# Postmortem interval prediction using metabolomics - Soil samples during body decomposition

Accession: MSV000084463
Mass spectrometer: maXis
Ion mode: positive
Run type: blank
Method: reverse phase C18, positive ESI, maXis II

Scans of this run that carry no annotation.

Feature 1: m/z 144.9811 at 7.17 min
50-100%: m/z 144.9849
15-50%: m/z 121.9669
4-15%: m/z 122.9614 121.9121

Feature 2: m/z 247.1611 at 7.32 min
50-100%: m/z 124.0854
15-50%: m/z 207.0616
4-15%: m/z 213.0135 88.8646

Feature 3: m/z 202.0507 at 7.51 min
50-100%: m/z 183.0933 164.9301 87.0355

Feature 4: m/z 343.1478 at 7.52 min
50-100%: m/z 163.0770
15-50%: m/z 105.0349
4-15%: m/z 341.1224 341.0737 275.0441 164.0855 163.9525 163.0393 163.0105 158.9705 105.0088 90.9787

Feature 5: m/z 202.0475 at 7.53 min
50-100%: m/z 202.0463
4-15%: m/z 106.0532

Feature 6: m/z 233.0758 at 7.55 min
50-100%: m/z 233.0795
4-15%: m/z 231.2200

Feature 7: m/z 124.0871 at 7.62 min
50-100%: m/z 124.0866
15-50%: m/z 124.0397 124.0261 123.9664

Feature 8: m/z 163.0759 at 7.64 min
50-100%: m/z 105.0324

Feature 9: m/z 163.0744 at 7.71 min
50-100%: m/z 163.0739
15-50%: m/z 162.0985

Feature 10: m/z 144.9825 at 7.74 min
50-100%: m/z 144.9804 121.9658
4-15%: m/z 123.9633

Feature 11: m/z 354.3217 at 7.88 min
50-100%: m/z 354.3171
15-50%: m/z 332.3047 331.2965
4-15%: m/z 314.2867 313.3013 313.2792 311.2785 285.2431 277.1660 226.9459 192.1579 158.9524 147.0831 139.0742

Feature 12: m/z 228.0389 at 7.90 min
50-100%: m/z 228.0410
15-50%: m/z 209.1410 90.9757 90.9453
4-15%: m/z 192.0736 154.1033

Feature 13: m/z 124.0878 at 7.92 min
50-100%: m/z 124.0857
4-15%: m/z 124.0325 123.0879
0-4%: m/z 123.0582

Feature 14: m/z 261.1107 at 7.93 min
50-100%: m/z 261.1191
15-50%: m/z 261.0436 261.0128
4-15%: m/z 260.9446 260.1932

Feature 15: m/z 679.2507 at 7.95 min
50-100%: m/z 365.1352 337.1024
15-50%: m/z 366.1398
4-15%: m/z 338.1080
0-4%: m/z 367.1362 365.0185

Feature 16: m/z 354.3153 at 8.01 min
50-100%: m/z 354.3154 331.3040
15-50%: m/z 349.2973 313.2831 216.9227 97.0152 95.0106 90.9811
4-15%: m/z 352.2140 333.2981 313.2262 303.2620 233.0381 191.0776

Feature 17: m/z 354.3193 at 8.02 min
50-100%: m/z 354.3210 331.3008
15-50%: m/z 349.3209 332.3066 332.2969 331.2435 326.8138 313.3056 295.2302 285.0557 145.1049 121.0647 117.0653 95.0064

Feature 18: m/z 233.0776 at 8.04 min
50-100%: m/z 233.0765
4-15%: m/z 231.0907 160.1906

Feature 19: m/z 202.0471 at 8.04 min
50-100%: m/z 202.0415
4-15%: m/z 202.2433 202.0029

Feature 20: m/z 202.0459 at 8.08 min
50-100%: m/z 202.0483
4-15%: m/z 198.9812 182.0383

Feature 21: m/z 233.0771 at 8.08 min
50-100%: m/z 233.0778
0-4%: m/z 150.0575 102.3610

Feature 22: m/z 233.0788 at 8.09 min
50-100%: m/z 233.0758
0-4%: m/z 131.7615

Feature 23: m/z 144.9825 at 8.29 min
50-100%: m/z 144.9795 121.9668
15-50%: m/z 123.9721 103.9556
4-15%: m/z 123.9297 115.0565

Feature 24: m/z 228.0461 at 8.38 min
50-100%: m/z 149.0604

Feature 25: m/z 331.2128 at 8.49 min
50-100%: m/z 331.2102
15-50%: m/z 329.1947 149.0609
4-15%: m/z 317.7473 315.1218 162.9103 133.0594 105.0358
0-4%: m/z 324.3609 321.8867

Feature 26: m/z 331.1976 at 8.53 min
50-100%: m/z 149.0577
15-50%: m/z 329.1905 162.9032 149.0203 148.0801
4-15%: m/z 315.1344 308.8184 280.9299 262.8718 207.1265 194.0306 149.1428 127.8328 116.1079

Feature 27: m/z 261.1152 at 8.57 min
50-100%: m/z 261.1181
4-15%: m/z 215.1005 191.1075 184.0945 114.8934

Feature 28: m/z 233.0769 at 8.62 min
50-100%: m/z 233.0785
4-15%: m/z 231.0360

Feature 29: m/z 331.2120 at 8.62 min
50-100%: m/z 331.2113 149.0585
15-50%: m/z 150.0670 149.0352
4-15%: m/z 329.2029 329.1800 329.1329 313.8656 311.2969 284.8108 149.0020 109.0857

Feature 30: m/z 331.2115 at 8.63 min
50-100%: m/z 149.0591
15-50%: m/z 329.2039 313.0187 306.8934 290.2133 282.7292 237.7559 105.0321
4-15%: m/z 165.9267

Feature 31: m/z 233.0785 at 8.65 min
50-100%: m/z 233.0825
15-50%: m/z 96.9222
4-15%: m/z 208.9150

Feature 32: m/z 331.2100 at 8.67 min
50-100%: m/z 331.2053 149.0576
4-15%: m/z 329.1960 315.1261 303.7603 285.8139 273.0598 257.7251 241.2401 239.2406 207.1177

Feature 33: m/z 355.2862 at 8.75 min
50-100%: m/z 332.3025 288.8489 269.8914 237.1584 222.0664 196.8191
15-50%: m/z 336.1679

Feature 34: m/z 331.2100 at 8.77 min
50-100%: m/z 149.0599
15-50%: m/z 150.0578
4-15%: m/z 329.1648 321.3950 316.0589 315.1360 302.8262 299.3279 290.8207 279.2901 188.1449 149.1052
0-4%: m/z 286.8135 244.9520

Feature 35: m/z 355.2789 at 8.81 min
50-100%: m/z 355.2779
15-50%: m/z 353.2629
4-15%: m/z 353.2339 331.2729 297.9915 239.0335 160.9969 82.9455

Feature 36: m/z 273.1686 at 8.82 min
50-100%: m/z 273.1689
4-15%: m/z 271.1417 255.1526 205.0688 190.9043
0-4%: m/z 217.1972

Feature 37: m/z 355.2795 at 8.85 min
50-100%: m/z 355.2773
15-50%: m/z 353.2524
4-15%: m/z 240.0570 226.9578 222.0391 215.0230 175.1516

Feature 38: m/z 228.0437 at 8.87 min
50-100%: m/z 228.0470
0-4%: m/z 188.9135

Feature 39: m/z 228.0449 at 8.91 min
50-100%: m/z 228.0437
4-15%: m/z 145.9556 90.9768 88.0767

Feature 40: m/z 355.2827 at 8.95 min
50-100%: m/z 353.2613 338.2715 299.1643 287.0125
15-50%: m/z 352.1325

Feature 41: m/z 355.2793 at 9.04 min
50-100%: m/z 355.2829
15-50%: m/z 253.0527
4-15%: m/z 353.0768 338.2954 191.9040 143.0414 131.8503 126.0452 114.9890
0-4%: m/z 313.1945

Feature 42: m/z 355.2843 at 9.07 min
50-100%: m/z 353.2664 338.3312 315.3008 246.1299
15-50%: m/z 293.2171 193.1258 161.1198 156.0551

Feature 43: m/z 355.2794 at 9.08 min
50-100%: m/z 353.1571 339.3419 227.1268 165.0916
15-50%: m/z 331.2921 298.2814 123.1341

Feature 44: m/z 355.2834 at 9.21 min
50-100%: m/z 355.2799
4-15%: m/z 353.2970 353.2328 217.0408 184.8155
0-4%: m/z 266.2315

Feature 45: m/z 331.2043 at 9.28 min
50-100%: m/z 331.2089 149.0560
4-15%: m/z 329.1960 329.1596 315.1158 313.2175 313.0643 275.1755 209.1109 189.1157 149.0145 105.0373 105.0201 89.0584

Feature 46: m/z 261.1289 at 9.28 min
50-100%: m/z 261.1320
4-15%: m/z 259.1330

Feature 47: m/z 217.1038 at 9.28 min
50-100%: m/z 217.1056
15-50%: m/z 90.9750
4-15%: m/z 199.1141

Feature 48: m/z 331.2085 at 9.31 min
50-100%: m/z 331.2122
15-50%: m/z 329.1608 150.0425 149.0596 149.0408
4-15%: m/z 329.1941 315.1255 293.1544 205.0430 178.8983 163.9952 150.0661 133.0400 102.0602

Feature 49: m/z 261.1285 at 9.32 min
50-100%: m/z 261.1293
4-15%: m/z 259.1171

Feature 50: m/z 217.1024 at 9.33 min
50-100%: m/z 217.1037
15-50%: m/z 200.1074
4-15%: m/z 126.0105 90.9542 80.9357

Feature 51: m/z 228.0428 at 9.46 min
50-100%: m/z 198.1355 158.9637 141.0720
15-50%: m/z 131.8419

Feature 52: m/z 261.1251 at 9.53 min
50-100%: m/z 261.1261
4-15%: m/z 214.2179 203.1054 183.1406

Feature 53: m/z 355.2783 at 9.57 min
50-100%: m/z 355.2765
15-50%: m/z 222.0633
4-15%: m/z 353.1023 316.1250 297.2256 285.8146 283.1084 221.1246 215.0648 170.0285 82.9366
0-4%: m/z 286.9453

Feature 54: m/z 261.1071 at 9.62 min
50-100%: m/z 255.9034 162.9286
15-50%: m/z 117.9310

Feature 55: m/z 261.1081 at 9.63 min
50-100%: m/z 219.1106

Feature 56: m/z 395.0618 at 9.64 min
50-100%: m/z 337.0985
15-50%: m/z 338.0953
4-15%: m/z 393.3050 393.2170 377.3291 377.2667 349.9486 339.1015 333.3142 328.9335 261.0890 226.9496 226.1227 80.9440

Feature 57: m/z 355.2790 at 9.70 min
50-100%: m/z 355.2780
4-15%: m/z 353.1828 317.3074 286.9887 190.9043 121.0923
0-4%: m/z 79.8996

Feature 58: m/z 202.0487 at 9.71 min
50-100%: m/z 202.0464

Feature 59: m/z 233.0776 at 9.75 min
50-100%: m/z 233.0802
15-50%: m/z 191.9026 176.0342
4-15%: m/z 171.7984 104.9766

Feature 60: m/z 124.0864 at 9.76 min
50-100%: m/z 124.0879
0-4%: m/z 96.0883

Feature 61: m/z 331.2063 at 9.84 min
50-100%: m/z 331.2049
15-50%: m/z 149.0651
4-15%: m/z 329.2104 329.1737 310.8197 284.7921 208.1163 164.9036 149.0463 141.0879

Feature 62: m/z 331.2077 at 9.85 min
50-100%: m/z 331.2122
15-50%: m/z 329.1987 255.1580 162.8643 149.0593
4-15%: m/z 328.6668 315.1329 315.1115 295.1554 271.1983 190.9812

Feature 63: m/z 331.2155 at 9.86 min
50-100%: m/z 329.1976 285.9048 285.7948 150.0654 149.0601
15-50%: m/z 149.0368

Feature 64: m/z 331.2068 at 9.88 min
50-100%: m/z 331.2069 329.1935 149.0573
4-15%: m/z 329.1489 315.1252 289.1898 222.9732 183.1352 181.0622 163.8841

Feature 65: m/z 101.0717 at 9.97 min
50-100%: m/z 101.0689
15-50%: m/z 90.9510 85.0064

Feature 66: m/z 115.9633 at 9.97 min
50-100%: m/z 115.9622
15-50%: m/z 106.9471 90.9185 88.9293 74.9350
4-15%: m/z 100.9588

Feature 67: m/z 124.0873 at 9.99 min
50-100%: m/z 124.0861
15-50%: m/z 120.9789 116.9619 113.9585 84.9603
4-15%: m/z 116.9794 115.9606 102.9689 92.9455

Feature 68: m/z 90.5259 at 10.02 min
50-100%: m/z 88.0257 88.0040 87.0057 82.0022 79.0167
